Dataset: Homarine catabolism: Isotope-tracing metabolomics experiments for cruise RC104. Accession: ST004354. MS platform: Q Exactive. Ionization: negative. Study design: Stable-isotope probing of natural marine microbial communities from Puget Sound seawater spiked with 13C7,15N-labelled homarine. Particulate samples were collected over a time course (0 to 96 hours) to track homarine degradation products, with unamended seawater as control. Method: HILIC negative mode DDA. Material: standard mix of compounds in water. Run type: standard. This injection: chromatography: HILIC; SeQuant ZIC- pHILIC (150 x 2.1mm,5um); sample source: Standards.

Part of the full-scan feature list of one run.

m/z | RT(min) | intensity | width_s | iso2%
172.070 | 23.23 | 1.7e4 | 14 | -
201.041 | 23.23 | 1.6e4 | 15 | -
126.055 | 23.23 | 1.6e4 | 14 | -
191.975 | 23.26 | 3.1e4 | 37 | -
61.004 | 23.26 | 2.0e4 | 22 | -
157.011 | 23.26 | 1.6e4 | 28 | -
90.932 | 23.28 | 2.2e4 | 36 | -
112.022 | 23.28 | 1.6e4 | 12 | -
271.095 | 23.28 | 1.5e4 | 10 | -
116.958 | 23.30 | 2.2e4 | 10 | -
82.048 | 23.30 | 1.9e4 | 31 | -
102.026 | 23.30 | 1.7e4 | 13 | -
212.026 | 23.30 | 1.6e4 | 33 | -
143.915 | 23.32 | 3.1e4 | 30 | -
258.099 | 23.32 | 2.1e4 | 22 | -
84.021 | 23.32 | 1.9e4 | 14 | -
227.057 | 23.32 | 1.6e4 | 19 | -
134.046 | 23.32 | 1.6e4 | 22 | -
158.054 | 23.32 | 1.3e4 | 13 | -
108.032 | 23.34 | 2.3e4 | 24 | -
218.104 | 23.34 | 2.2e4 | 9 | -
230.967 | 23.34 | 2.0e4 | 41 | -
260.079 | 23.34 | 1.6e4 | 8 | -
161.054 | 23.34 | 1.4e4 | 8 | -
248.079 | 23.36 | 2.3e4 | 9 | -
211.912 | 23.36 | 1.6e4 | 7 | -
184.072 | 23.36 | 1.2e4 | 12 | -
61.016 | 23.39 | 5.1e4 | 7 | -
93.019 | 23.40 | 2.7e4 | 8 | -
122.054 | 23.40 | 2.1e4 | 28 | -
98.966 | 23.42 | 2.0e4 | 58 | -
196.062 | 23.44 | 4.0e4 | 26 | -
243.100 | 23.44 | 2.7e4 | 80 | -
110.071 | 23.44 | 1.9e4 | 15 | -
192.975 | 23.44 | 1.6e4 | 7 | -
61.002 | 23.46 | 3.2e4 | 12 | -
192.088 | 23.46 | 2.5e4 | 33 | -
77.013 | 23.46 | 2.4e4 | 13 | -
61.005 | 23.46 | 2.1e4 | 13 | -
217.084 | 23.48 | 3.2e4 | 15 | -
106.016 | 23.48 | 3.1e4 | 20 | -
117.029 | 23.48 | 2.0e4 | 11 | -
253.084 | 23.48 | 1.9e4 | 15 | -
143.070 | 23.48 | 1.8e4 | 18 | -
156.907 | 23.48 | 1.6e4 | 12 | -
179.093 | 23.50 | 2.4e4 | 8 | -
215.093 | 23.50 | 2.2e4 | 28 | -
139.033 | 23.50 | 2.2e4 | 16 | -
105.032 | 23.50 | 1.9e4 | 9 | -
94.011 | 23.50 | 1.8e4 | 10 | -
156.056 | 23.52 | 5.0e4 | 14 | -
61.998 | 23.52 | 3.1e4 | 11 | -
158.071 | 23.52 | 3.1e4 | 20 | -
210.078 | 23.52 | 2.9e4 | 48 | -
256.084 | 23.52 | 2.8e4 | 14 | -
130.050 | 23.52 | 2.6e4 | 10 | -
115.002 | 23.52 | 2.3e4 | 17 | -
131.043 | 23.56 | 4.5e4 | 44 | -
61.026 | 23.56 | 3.0e4 | 13 | -
117.029 | 23.56 | 3.0e4 | 8 | -
157.011 | 23.56 | 2.6e4 | 14 | -
159.040 | 23.57 | 3.2e4 | 5 | -
116.958 | 23.57 | 2.3e4 | 12 | -
166.053 | 23.57 | 2.0e4 | 33 | -
158.046 | 23.59 | 6.5e4 | 32 | -
211.280 | 23.59 | 4.2e4 | 46 | -
64.005 | 23.59 | 3.1e4 | 14 | -
222.063 | 23.59 | 3.0e4 | 9 | -
93.019 | 23.59 | 3.0e4 | 10 | -
133.014 | 23.59 | 2.5e4 | 13 | -
229.084 | 23.61 | 4.0e4 | 34 | -
151.070 | 23.61 | 3.8e4 | 33 | -
271.095 | 23.61 | 2.9e4 | 9 | -
154.980 | 23.61 | 2.8e4 | 9 | -
119.043 | 23.61 | 2.6e4 | 30 | -
148.062 | 23.63 | 3.8e4 | 46 | -
214.073 | 23.65 | 4.7e4 | 8 | -
125.046 | 23.65 | 2.8e4 | 6 | -
259.095 | 23.65 | 2.7e4 | 39 | -
132.030 | 23.67 | 3.0e4 | 38 | -
162.049 | 23.67 | 2.6e4 | 16 | -
106.016 | 23.69 | 4.5e4 | 11 | -
185.083 | 23.69 | 4.4e4 | 54 | -
242.068 | 23.69 | 3.3e4 | 15 | -
225.089 | 23.69 | 1.9e4 | 11 | -
194.068 | 23.71 | 3.2e4 | 6 | -
121.014 | 23.71 | 2.7e4 | 15 | -
204.041 | 23.71 | 2.1e4 | 8 | -
226.073 | 23.73 | 4.6e4 | 68 | -
250.094 | 23.73 | 4.4e4 | 37 | -
230.104 | 23.73 | 3.7e4 | 58 | -
161.054 | 23.73 | 3.4e4 | 19 | -
202.062 | 23.73 | 2.9e4 | 30 | -
200.067 | 23.73 | 2.5e4 | 7 | -
218.104 | 23.73 | 2.5e4 | 20 | -
61.002 | 23.73 | 2.3e4 | 29 | -
139.025 | 23.73 | 2.1e4 | 9 | -
94.012 | 23.74 | 2.3e4 | 9 | -
106.016 | 23.76 | 5.8e4 | 8 | -
123.066 | 23.76 | 3.9e4 | 26 | -
75.019 | 23.76 | 2.5e4 | 17 | -
85.998 | 23.76 | 2.4e4 | 11 | -
188.065 | 23.76 | 2.2e4 | 26 | -
107.037 | 23.78 | 5.3e4 | 52 | -
149.082 | 23.78 | 4.8e4 | 50 | -
151.038 | 23.78 | 3.7e4 | 25 | -
170.046 | 23.78 | 3.1e4 | 24 | -
134.043 | 23.78 | 2.5e4 | 26 | -
106.003 | 23.78 | 2.5e4 | 12 | -
124.003 | 23.80 | 4.9e4 | 12 | -
119.048 | 23.80 | 4.4e4 | 14 | -
146.046 | 23.80 | 4.0e4 | 54 | -
155.009 | 23.80 | 3.1e4 | 14 | -
134.054 | 23.80 | 2.9e4 | 13 | -
94.037 | 23.80 | 2.3e4 | 5 | -
106.048 | 23.81 | 7.1e4 | 13 | -
117.029 | 23.81 | 5.4e4 | 12 | -
241.084 | 23.81 | 2.8e4 | 42 | -
257.079 | 23.81 | 2.6e4 | 10 | -
105.008 | 23.81 | 2.4e4 | 8 | -
220.072 | 23.81 | 2.3e4 | 34 | -
61.036 | 23.84 | 4.7e4 | 38 | -
212.132 | 23.84 | 3.4e4 | 49 | -
200.093 | 23.84 | 3.2e4 | 36 | -
222.063 | 23.84 | 3.2e4 | 7 | -
135.043 | 23.84 | 2.1e4 | 7 | -
183.067 | 23.85 | 3.3e4 | 39 | -
255.100 | 23.85 | 2.9e4 | 13 | -
141.041 | 23.85 | 2.5e4 | 7 | -
212.874 | 23.87 | 4.8e4 | 20 | -
61.026 | 23.87 | 3.8e4 | 22 | -
264.074 | 23.87 | 3.4e4 | 11 | -
147.038 | 23.87 | 3.1e4 | 17 | -
164.938 | 23.87 | 3.0e4 | 7 | -
109.998 | 23.87 | 2.4e4 | 8 | -
123.032 | 23.87 | 2.3e4 | 31 | -
106.016 | 23.89 | 6.7e4 | 8 | -
214.073 | 23.89 | 5.9e4 | 4 | -
82.048 | 23.89 | 4.1e4 | 57 | -
111.027 | 23.89 | 3.7e4 | 10 | -
156.029 | 23.89 | 3.4e4 | 10 | -
134.043 | 23.89 | 3.1e4 | 6 | -
143.070 | 23.89 | 3.1e4 | 9 | -
134.046 | 23.89 | 2.6e4 | 26 | -
184.062 | 23.91 | 6.1e4 | 45 | -
64.005 | 23.91 | 3.1e4 | 16 | -
234.063 | 23.91 | 2.6e4 | 14 | -
117.029 | 23.92 | 5.8e4 | 7 | -
142.962 | 23.94 | 3.8e4 | 43 | -
258.099 | 23.94 | 3.3e4 | 32 | -
107.037 | 23.95 | 6.3e4 | 11 | -
158.046 | 23.95 | 5.8e4 | 7 | -
174.078 | 23.95 | 5.5e4 | 40 | -
122.071 | 23.95 | 4.8e4 | 82 | -
119.043 | 23.95 | 4.1e4 | 11 | -
239.078 | 23.95 | 4.0e4 | 34 | -
163.070 | 23.95 | 3.7e4 | 25 | -
148.112 | 23.95 | 3.5e4 | 19 | -
262.094 | 23.97 | 4.5e4 | 25 | -
228.070 | 23.97 | 4.1e4 | 54 | -
256.084 | 23.97 | 3.2e4 | 26 | -
133.014 | 23.97 | 3.2e4 | 16 | -
131.990 | 23.97 | 2.3e4 | 9 | -
260.079 | 23.99 | 4.4e4 | 25 | -
229.073 | 23.99 | 4.1e4 | 46 | -
188.939 | 23.99 | 3.3e4 | 12 | -
158.071 | 23.99 | 2.9e4 | 13 | -
70.029 | 24.01 | 4.0e4 | 20 | -
129.091 | 24.01 | 3.8e4 | 69 | -
107.060 | 24.01 | 3.7e4 | 27 | -
124.059 | 24.01 | 3.7e4 | 47 | -
135.043 | 24.01 | 3.2e4 | 35 | -
202.062 | 24.01 | 3.2e4 | 13 | -
228.931 | 24.01 | 2.9e4 | 16 | -
131.045 | 24.04 | 7.0e4 | 15 | -
164.065 | 24.04 | 5.5e4 | 73 | -
152.082 | 24.04 | 4.6e4 | 68 | -
140.054 | 24.04 | 4.1e4 | 51 | -
105.032 | 24.04 | 4.0e4 | 43 | -
124.022 | 24.04 | 3.7e4 | 23 | -
150.049 | 24.04 | 3.6e4 | 39 | -
153.077 | 24.04 | 3.2e4 | 11 | -
106.029 | 24.04 | 2.5e4 | 7 | -
171.030 | 24.04 | 2.4e4 | 7 | -
173.056 | 24.05 | 2.8e4 | 11 | -
141.041 | 24.05 | 2.6e4 | 8 | -
142.040 | 24.09 | 7.3e4 | 82 | -
61.036 | 24.09 | 6.9e4 | 19 | -
158.046 | 24.09 | 6.1e4 | 19 | -
220.072 | 24.09 | 5.1e4 | 10 | -
259.095 | 24.09 | 4.8e4 | 19 | -
89.034 | 24.09 | 4.2e4 | 21 | -
149.071 | 24.09 | 3.9e4 | 7 | -
245.079 | 24.09 | 3.8e4 | 26 | -
186.041 | 24.09 | 2.8e4 | 13 | -
190.081 | 24.09 | 2.7e4 | 12 | -
132.039 | 24.09 | 2.5e4 | 9 | -
216.052 | 24.11 | 4.4e4 | 39 | -
120.032 | 24.11 | 3.4e4 | 23 | -
63.999 | 24.12 | 3.5e4 | 18 | -
221.104 | 24.12 | 2.5e4 | 9 | -
107.037 | 24.14 | 4.9e4 | 19 | -
151.038 | 24.14 | 3.8e4 | 20 | -
258.099 | 24.14 | 3.4e4 | 9 | -
227.057 | 24.14 | 2.3e4 | 5 | -
133.015 | 24.15 | 3.6e4 | 9 | -
194.068 | 24.15 | 3.4e4 | 13 | -
185.056 | 24.15 | 3.2e4 | 11 | -
147.038 | 24.15 | 3.0e4 | 8 | -
145.061 | 24.15 | 2.8e4 | 17 | -
275.090 | 24.15 | 2.7e4 | 14 | -
215.093 | 24.15 | 2.4e4 | 12 | -
154.050 | 24.15 | 2.1e4 | 7 | -
146.054 | 24.17 | 5.8e4 | 67 | -
148.062 | 24.17 | 3.6e4 | 14 | -
126.055 | 24.17 | 3.4e4 | 38 | -
134.981 | 24.17 | 3.2e4 | 18 | -
177.030 | 24.17 | 2.9e4 | 19 | -
180.989 | 24.17 | 2.3e4 | 12 | -
76.969 | 24.18 | 3.8e4 | 35 | -
100.014 | 24.18 | 2.7e4 | 16 | -
68.997 | 24.18 | 2.7e4 | 13 | -
205.036 | 24.18 | 2.5e4 | 13 | -
143.070 | 24.20 | 5.0e4 | 8 | -
123.066 | 24.20 | 3.8e4 | 33 | -
124.059 | 24.22 | 4.5e4 | 27 | -
111.027 | 24.22 | 3.9e4 | 18 | -
144.991 | 24.22 | 3.6e4 | 27 | -
160.014 | 24.22 | 3.1e4 | 23 | -
127.039 | 24.22 | 2.6e4 | 9 | -
123.032 | 24.22 | 2.3e4 | 7 | -
182.027 | 24.24 | 4.4e4 | 54 | -
114.055 | 24.24 | 4.0e4 | 44 | -
161.054 | 24.24 | 2.9e4 | 23 | -
141.041 | 24.26 | 3.3e4 | 12 | -
133.984 | 24.26 | 3.1e4 | 12 | -
194.988 | 24.26 | 2.9e4 | 11 | -
192.088 | 24.26 | 2.6e4 | 7 | -
134.043 | 24.26 | 2.5e4 | 10 | -
119.043 | 24.27 | 2.9e4 | 11 | -
271.095 | 24.27 | 2.7e4 | 12 | -
227.078 | 24.27 | 2.6e4 | 9 | -
152.034 | 24.30 | 4.2e4 | 53 | -
222.063 | 24.30 | 4.0e4 | 24 | -
250.094 | 24.30 | 4.0e4 | 14 | -
93.019 | 24.31 | 6.7e4 | 30 | -
95.979 | 24.31 | 3.9e4 | 31 | -
229.084 | 24.31 | 3.9e4 | 26 | -
156.029 | 24.31 | 3.6e4 | 16 | -
106.029 | 24.31 | 3.0e4 | 17 | -
141.965 | 24.31 | 2.3e4 | 6 | -
152.009 | 24.33 | 4.2e4 | 15 | -
242.068 | 24.33 | 2.6e4 | 8 | -
125.046 | 24.35 | 3.6e4 | 46 | -
68.024 | 24.35 | 3.5e4 | 7 | -
71.024 | 24.35 | 2.6e4 | 9 | -
249.063 | 24.36 | 3.3e4 | 12 | -
118.050 | 24.36 | 3.0e4 | 21 | -
110.036 | 24.38 | 5.2e4 | 82 | -
139.025 | 24.38 | 4.1e4 | 42 | -
220.072 | 24.38 | 3.8e4 | 27 | -
212.874 | 24.38 | 3.2e4 | 25 | -
245.079 | 24.38 | 3.0e4 | 9 | -
276.074 | 24.38 | 2.7e4 | 11 | -
280.905 | 24.38 | 2.6e4 | 6 | -
76.011 | 24.38 | 2.5e4 | 13 | -
174.965 | 24.40 | 3.2e4 | 12 | -
204.077 | 24.40 | 3.2e4 | 38 | -
131.990 | 24.40 | 2.5e4 | 7 | -
215.068 | 24.41 | 3.2e4 | 8 | -
149.082 | 24.41 | 2.7e4 | 5 | -
107.037 | 24.43 | 4.7e4 | 10 | -
145.015 | 24.43 | 3.5e4 | 13 | -
180.989 | 24.43 | 3.4e4 | 5 | -
115.998 | 24.43 | 3.2e4 | 16 | -
190.025 | 24.43 | 2.7e4 | 10 | -
211.047 | 24.43 | 2.5e4 | 14 | -
99.989 | 24.43 | 2.4e4 | 9 | -
136.998 | 24.45 | 3.5e4 | 51 | -
247.083 | 24.45 | 3.5e4 | 62 | -
94.037 | 24.45 | 2.8e4 | 18 | -
134.046 | 24.45 | 2.8e4 | 21 | -
278.089 | 24.45 | 2.5e4 | 8 | -
194.988 | 24.47 | 7.0e4 | 6 | -
61.026 | 24.47 | 4.1e4 | 34 | -
229.073 | 24.47 | 3.9e4 | 16 | -
61.998 | 24.47 | 3.8e4 | 29 | -
131.009 | 24.47 | 3.5e4 | 10 | -
134.981 | 24.47 | 3.1e4 | 6 | -
180.060 | 24.49 | 3.0e4 | 10 | -
163.070 | 24.51 | 3.5e4 | 35 | -
150.049 | 24.51 | 3.3e4 | 8 | -
158.046 | 24.52 | 4.6e4 | 14 | -
153.077 | 24.52 | 2.5e4 | 13 | -
134.043 | 24.52 | 2.1e4 | 7 | -
123.032 | 24.54 | 3.2e4 | 14 | -
136.022 | 24.54 | 2.6e4 | 11 | -
141.965 | 24.54 | 2.4e4 | 12 | -
107.037 | 24.56 | 4.5e4 | 7 | -
222.052 | 24.56 | 3.7e4 | 39 | -
146.045 | 24.56 | 3.5e4 | 18 | -
241.084 | 24.56 | 2.9e4 | 7 | -
213.062 | 24.56 | 2.6e4 | 9 | -
262.094 | 24.58 | 4.7e4 | 23 | -
149.082 | 24.58 | 3.6e4 | 23 | -
242.068 | 24.60 | 3.2e4 | 13 | -
171.030 | 24.60 | 2.7e4 | 5 | -
115.022 | 24.61 | 3.9e4 | 49 | -
224.067 | 24.61 | 3.7e4 | 55 | -
81.008 | 24.61 | 3.7e4 | 25 | -
121.022 | 24.61 | 3.0e4 | 12 | -
216.052 | 24.63 | 3.7e4 | 27 | -
112.059 | 24.63 | 3.4e4 | 9 | -
142.962 | 24.63 | 3.2e4 | 22 | -
144.041 | 24.63 | 3.2e4 | 28 | -
312.902 | 24.63 | 3.1e4 | 7 | -
211.047 | 24.65 | 3.3e4 | 16 | -
249.063 | 24.65 | 3.1e4 | 15 | -
133.014 | 24.67 | 5.9e4 | 16 | -
107.037 | 24.67 | 5.2e4 | 7 | -
107.995 | 24.67 | 4.4e4 | 9 | -
95.032 | 24.67 | 3.3e4 | 13 | -
274.095 | 24.67 | 3.2e4 | 12 | -
105.008 | 24.67 | 2.3e4 | 9 | -
127.998 | 24.69 | 4.1e4 | 29 | -
194.988 | 24.69 | 3.6e4 | 6 | -
106.028 | 24.69 | 2.8e4 | 7 | -
102.008 | 24.69 | 2.7e4 | 7 | -
228.931 | 24.70 | 5.3e4 | 21 | -
120.032 | 24.70 | 5.0e4 | 10 | -
208.036 | 24.70 | 3.7e4 | 16 | -
204.041 | 24.70 | 3.2e4 | 34 | -
80.916 | 24.70 | 3.2e4 | 8 | -
150.049 | 24.70 | 2.6e4 | 8 | -
111.988 | 24.70 | 2.5e4 | 7 | -
262.907 | 24.72 | 3.1e4 | 8 | -
158.046 | 24.74 | 4.1e4 | 7 | -
61.014 | 24.74 | 3.8e4 | 40 | -
118.050 | 24.76 | 3.9e4 | 11 | -
112.058 | 24.76 | 3.2e4 | 7 | -
100.014 | 24.80 | 3.1e4 | 9 | -
134.024 | 24.80 | 3.0e4 | 9 | -
220.072 | 24.82 | 3.0e4 | 10 | -
229.084 | 24.82 | 2.8e4 | 15 | -
247.084 | 24.82 | 2.7e4 | 6 | -
145.015 | 24.84 | 4.2e4 | 8 | -
94.037 | 24.84 | 3.5e4 | 10 | -
158.046 | 24.84 | 3.2e4 | 8 | -
107.037 | 24.88 | 4.3e4 | 6 | -
141.041 | 24.88 | 3.3e4 | 9 | -
222.063 | 24.89 | 3.9e4 | 28 | -
107.995 | 24.89 | 3.8e4 | 6 | -
